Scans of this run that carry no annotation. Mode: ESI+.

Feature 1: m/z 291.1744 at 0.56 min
strong (>30%): 237.1586
medium (5-30%): 142.1216 159.1486 164.1077 238.1639 255.1710
weak (<5%): 80.0496 84.0821 86.0584 86.0969 112.1115 126.0879 130.1108 132.0992 142.0779 165.1077 171.1448 174.0334 179.0493 181.1319 182.1271 191.1003 201.1013 201.1583 205.0847 225.1597 239.1661 245.1605 247.1082 247.1578 256.1755 273.1797 274.1721 276.1396 284.1334 289.1858

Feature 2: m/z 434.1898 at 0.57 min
strong (>30%): 434.1876
medium (5-30%): 137.0450 138.0592 151.0941 169.0966 202.0693 232.1470 240.1745 289.0871 304.1151 306.1205 323.1560 361.1924 392.1832 432.1627 432.2205
weak (<5%): 127.0815 131.0427 155.0810 190.0862 191.0718 196.0976 200.1268 211.1560 227.1554 251.1431 252.1107 270.1409 284.0709 290.2047 291.1696 312.1273 353.1389 370.1776 381.1313 414.1422

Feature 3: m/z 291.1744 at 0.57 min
strong (>30%): 237.1593
medium (5-30%): 86.0961 142.1205 159.1464 164.1068 238.1616 255.1706 273.1810
weak (<5%): 81.0339 84.0795 86.0620 96.0438 108.0514 110.0597 122.0939 128.1042 129.1003 141.0641 160.1534 161.0606 165.1080 169.0885 175.0200 181.1291 182.1139 187.1091 187.1419 191.0194 214.1260 229.1113 229.1826 230.1387 249.0637 256.1761 265.1554 274.1807

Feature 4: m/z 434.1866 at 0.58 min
strong (>30%): 434.1889
medium (5-30%): 153.0398 169.0966 201.0680 432.2128
weak (<5%): 129.1414 134.0653 137.0456 145.1635 146.0209 155.0553 158.0841 185.0968 190.0939 198.8222 205.0167 217.1458 236.1048 245.1427 257.1871 275.1727 285.1486 299.1751 301.0489 304.1168 308.1147 317.1493 318.0571 323.1605 363.1142 368.1086 374.1662 381.1864 406.2012 416.1702 431.2294

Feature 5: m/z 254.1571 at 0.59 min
strong (>30%): 137.0456
medium (5-30%): 138.0468 194.1287 195.1134 254.1599
weak (<5%): 84.0780 86.0962 94.0633 103.8974 110.0693 118.0626 124.0513 125.0727 130.0873 131.0567 132.0652 133.0807 139.0534 145.0532 150.0574 155.0759 161.0741 165.1372 166.0615 167.1198 180.0862 182.0807 196.1154 198.0363 207.1039 211.1444 220.1093 236.1056 237.1277 238.1199 239.1027

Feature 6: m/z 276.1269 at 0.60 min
strong (>30%): 121.0646 156.0748 159.0286 213.1613
medium (5-30%): 75.0415 84.0786 98.0999 110.0715 115.0378 116.0735 132.0677 140.1080 142.1223 151.1284 159.0749 159.1470 161.1629 171.1115 181.0550 190.0744 204.0968 205.1187 213.1280 214.1640 216.0785 223.1424 224.1601 231.1341 232.0887 236.1164 237.0095 254.0419 257.1833 258.1431 259.0823 269.1555

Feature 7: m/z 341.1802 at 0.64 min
strong (>30%): 341.1834
medium (5-30%): 86.0607 116.0703 120.0819 129.0070 136.0653 141.1042 144.0843 148.0727 156.0728 157.0979 169.0994 173.0974 177.1086 190.9945 195.1187 200.1030 204.0993 212.0306 212.1475 213.1325 219.1112 219.1302 223.0580 226.1213 227.0632 244.1287 251.1042 254.1293 261.1251 265.1180 271.0753 313.1973 321.1853 339.1112 339.1593

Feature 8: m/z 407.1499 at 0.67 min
strong (>30%): 120.0807 166.0852
medium (5-30%): 101.0730 127.0505 130.0838 145.0633 149.0262 152.0373 172.1032 181.0347 192.0408 193.0970 194.1074 199.1622 216.1198 217.0715 219.0258 245.1146 246.0945 246.1763 249.1263 263.0874 275.0926 283.0977 300.0479 301.0838 304.1001 316.1646 325.1836 339.1194 343.1368 387.2048 388.2079 391.1539 405.1525 405.2249

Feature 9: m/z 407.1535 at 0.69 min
strong (>30%): 120.0821 166.0862 407.1517
medium (5-30%): 84.0772 103.0531 110.0694 110.9746 117.0527 127.0494 141.0657 166.0494 167.0600 173.1669 178.0828 181.0584 181.1351 189.0909 196.1058 212.9148 215.0987 241.1236 243.0987 261.0756 283.0466 288.1092 300.0626 303.0965 310.9774 312.0931 326.1372 344.0499 369.1652 380.9280 387.3662 400.1508 405.1667

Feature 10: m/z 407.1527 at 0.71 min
strong (>30%): 120.0815 166.0852 407.1479
medium (5-30%): 86.0981 117.0513 120.0578 121.0765 127.0471 129.1037 148.0607 149.0620 167.0930 186.1102 187.0949 189.0857 201.1259 207.0446 207.1193 223.1116 237.0051 239.0885 239.1317 245.1388 246.1583 299.1353 311.9765 335.1717 372.1781 390.1419 390.1909 405.2455
weak (<5%): 136.0756 201.0696 243.1462 345.1447 382.1931

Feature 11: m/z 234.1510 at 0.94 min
strong (>30%): 132.1042 187.1446 215.1393
medium (5-30%): 86.0940 89.0609 110.9736 115.0860 116.9561 133.1052 141.0643 142.1055 158.9313 163.0754 164.0795 169.0143 175.0714 187.1080 188.1444 193.0662 194.0430 209.9795 217.0948 219.0838 223.0864 224.1275 226.1095

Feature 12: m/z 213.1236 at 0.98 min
strong (>30%): 195.1226 213.1246
medium (5-30%): 89.0601 116.0684 133.0838 135.0854 136.0774 140.0690 151.9229 185.1035 190.1300 196.1234
weak (<5%): 86.0965 100.0855 143.0690 144.0623 148.0389 149.1048 150.1070 151.1009 152.0693 153.0900 159.0881 159.9938 162.0411 164.0708 177.0565 177.0995 177.1154 178.9485 179.1050 194.0952 211.1267

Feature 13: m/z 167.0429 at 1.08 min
strong (>30%): 167.0432
medium (5-30%): 84.9623 102.9665 121.0370 122.0237 124.0858 143.0164 143.9909 149.0088 149.0406 162.0064
weak (<5%): 110.0334 126.9914 140.0215 140.0700

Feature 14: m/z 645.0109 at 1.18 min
strong (>30%): 171.0739 188.0779 216.1103 237.1325 261.1005 284.0184 288.0805 290.1674 293.9476 300.1089 368.0997 383.1731 396.0636 408.1608 410.1123 410.1648 416.0840 429.1299 430.0627 445.5476 481.2275 493.3330 495.1888 503.0811 504.2259 504.5892 508.1325 527.2012 548.1165 553.1509 555.1135 601.1603 618.0190 624.2564 641.6758 643.2467

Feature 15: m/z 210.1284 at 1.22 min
strong (>30%): 109.0771 127.0359 129.0668 151.0400 165.0506 170.9770 175.0950 177.0889 178.0610 178.9680 187.0234 188.1305 191.0244 191.0826 193.0979 193.1310 195.1271 210.1283
medium (5-30%): 131.0004 133.0867 165.0984 184.9910 203.0184 208.0208

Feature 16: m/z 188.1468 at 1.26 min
strong (>30%): 86.0963 128.1057 145.1330
medium (5-30%): 118.9424 129.1107 188.1504
weak (<5%): 74.9535 87.0926 89.9357 114.9749 119.9486 132.0947 139.0894 143.0658 146.1334 149.1037 163.9348 164.9434 169.1329 171.1556

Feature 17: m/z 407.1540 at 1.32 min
strong (>30%): 407.1492
medium (5-30%): 84.0799 86.0596 112.0871 120.0867 153.0995 157.0860 212.0894 242.9530 246.1522 247.9324 256.1272 260.1157 261.1239 270.2149 283.0201 284.0974 285.0112 287.1206 292.0580 294.1068 299.1333 301.1652 311.0805 324.1400 334.9969 339.2220 340.6698 341.1794 349.9694 360.1020 370.9824 391.1560 399.1709 404.6897 405.1880

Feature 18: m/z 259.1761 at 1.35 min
strong (>30%): 259.1758
medium (5-30%): 84.0808 86.0971 98.0954 102.0397 102.0542 112.9922 114.0896 122.0598 129.0673 129.1019 132.0992 133.0312 143.0839 143.1133 149.0137 153.0405 156.0405 158.9665 167.0718 172.1210 172.9948 173.0907 184.9842 187.0235 187.0625 215.1361 223.0485 225.1313 234.1351 237.1370 242.0973 242.1359 245.0691 250.1235 254.1136

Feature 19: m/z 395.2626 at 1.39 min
strong (>30%): 189.0861 209.1256
medium (5-30%): 120.0837 177.1015 190.0904 210.1278
weak (<5%): 86.0561 121.0785 136.0595 136.0764 140.0645 154.0944 154.9988 155.0804 163.0552 178.1022 188.1418 194.0703 199.0536 205.0942 209.0949 226.0571 240.0725 244.1654 255.1952 266.1222 273.1255 277.9589 305.1045 318.1365 343.0990 347.1929 359.1036 361.3405 375.1735 393.1758

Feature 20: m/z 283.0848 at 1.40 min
strong (>30%): 136.0613
medium (5-30%): 98.0627 110.0706 119.0347 120.0817 130.0820 134.0791 134.0966 140.0822 147.0637 151.0750 157.2049 157.9865 164.9814 170.9978 172.0747 173.0921 178.9589 188.1507 191.1185 193.0933 195.1477 202.9380 213.1066 222.0792 222.1294 238.9819 239.1004 239.1338 246.0982 250.9881 259.0065 263.2196 267.1371 275.0675 281.0928

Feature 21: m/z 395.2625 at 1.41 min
strong (>30%): 189.0874 209.1252
medium (5-30%): 120.0812 177.1039 210.1278
weak (<5%): 84.0818 86.0601 120.0510 128.1048 153.1002 161.1340 177.0530 179.0780 181.0968 182.0947 186.0758 187.0107 188.8900 189.0300 190.0889 191.0886 192.0800 205.0947 228.0029 258.9768 265.1189 265.2429 281.1129 285.9879 301.1591 309.0630 351.1568 353.0070 393.1835 393.2924 393.6931

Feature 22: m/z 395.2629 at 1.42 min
strong (>30%): 189.0860 209.1249
medium (5-30%): 120.0784 121.0821 177.1025 191.0905 209.0903 210.1289 393.1814
weak (<5%): 81.0347 86.0578 129.1024 166.0963 172.0308 174.0929 190.0895 205.0980 222.1232 227.1976 234.1207 235.0453 245.1354 249.1015 255.1099 261.1335 263.1335 297.1074 318.1542 322.1569 339.1429 340.1542 340.9503 367.4084 378.1557 382.0181 393.1509

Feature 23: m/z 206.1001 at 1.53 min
strong (>30%): 146.0602 188.0699
medium (5-30%): 118.0645 132.0797 144.0795
weak (<5%): 77.8895 84.9595 111.0448 116.0498 119.0855 130.0523 137.0024 142.0631 143.0716 147.0630 148.0630 153.1161 159.0900 160.0762 170.0611 187.7935 189.0728 195.0883

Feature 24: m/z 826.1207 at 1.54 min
strong (>30%): 188.0690 622.0309
medium (5-30%): 146.0580 159.0934 196.1047 205.0973 206.1022 206.9857 243.8566 254.1529 256.7946 384.2162 454.6550 459.4489 475.9815 532.1423 540.0128 556.2443 558.0115 559.0541 623.0383 636.2297 644.0159 711.6884 719.7843
weak (<5%): 148.0681 244.1247 255.1192 333.0588 412.7879 469.9939 471.2448 520.1038 535.1566 621.9062 704.1547

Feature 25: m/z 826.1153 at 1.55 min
strong (>30%): 188.0674 205.0954 622.0270
medium (5-30%): 146.0586 161.9639 189.0738 208.9713 216.0800 277.1283 335.1125 348.9227 394.9785 413.9832 437.1678 455.5352 475.9917 477.9883 507.6190 519.6899 524.5430 539.9991 542.0300 558.0082 623.0262 625.5995 627.2144 632.0610
weak (<5%): 138.0877 162.9631 227.0824 491.1275 528.4937 605.0094 624.0319 626.5520 638.5983

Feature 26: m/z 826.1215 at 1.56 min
strong (>30%): 622.0289
medium (5-30%): 146.0569 188.0716 189.0727 205.0976 623.0278
weak (<5%): 132.0652 159.0952 181.0777 195.0748 206.1014 212.9066 244.0916 333.9461 353.9701 379.9918 396.2328 413.0222 415.9700 416.9737 449.5065 495.1150 503.6564 550.0256 556.2669 558.0101 566.5989 621.7189 622.0933 622.1802 644.0114 645.1082 660.1879 695.2849 760.0159 810.3185

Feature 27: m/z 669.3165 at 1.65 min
strong (>30%): 286.1404 622.0319 669.3185
medium (5-30%): 127.0877 135.8731 141.1039 167.0609 189.0802 190.0941 200.1257 221.1197 226.0473 226.1202 267.1628 287.1353 294.1488 299.0318 319.1115 343.1622 409.1288 415.9823 423.0601 425.1977 438.9768 463.2235 465.3219 473.2563 473.5325 481.2402 496.1008 515.2300 522.1133 557.6291 573.7543 594.2363 666.2946

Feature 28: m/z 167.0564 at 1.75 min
strong (>30%): 84.9600 110.0374 167.0578
medium (5-30%): 84.0811 102.9707 112.9681 116.9643 120.0782 125.9821 129.1020 136.0541 141.0601 143.9968 145.0496 149.0838 151.1032 161.8198

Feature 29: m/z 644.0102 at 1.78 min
strong (>30%): 644.0139
medium (5-30%): 97.0285 147.0540 153.0429 154.0491 186.0835 205.1043 220.0798 250.0910 268.9846 282.1429 284.1162 296.1516 302.2112 333.1494 354.1477 367.1389 393.1513 410.0541 414.2635 424.1966 435.0079 447.1034 464.1832 468.1960 471.1651 476.2025 481.2092 494.0068 528.2922 574.2737 604.1837 621.9832 640.1892 640.3049 641.3108

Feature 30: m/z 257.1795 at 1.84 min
strong (>30%): 89.0594 133.0845 239.1484
medium (5-30%): 177.1128 240.1511
weak (<5%): 84.0812 86.0599 89.0246 104.0516 116.0680 123.1149 126.0656 131.0310 132.1012 134.0898 143.0829 143.1182 145.0976 151.0947 152.0542 152.0926 155.9721 157.1083 160.0791 169.1326 192.0989 195.1207 197.1031 215.0702 217.8585 221.1430 235.0568 238.9788 240.1066 244.1547 248.1076

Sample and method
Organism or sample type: Homo sapiens
Instrument: maXis impact HD
Method: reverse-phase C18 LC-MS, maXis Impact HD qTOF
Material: stool (fecal swab)
Extract: 90% ethanol-water
Study: American Gut Phase 1 - Metabolomics
Repository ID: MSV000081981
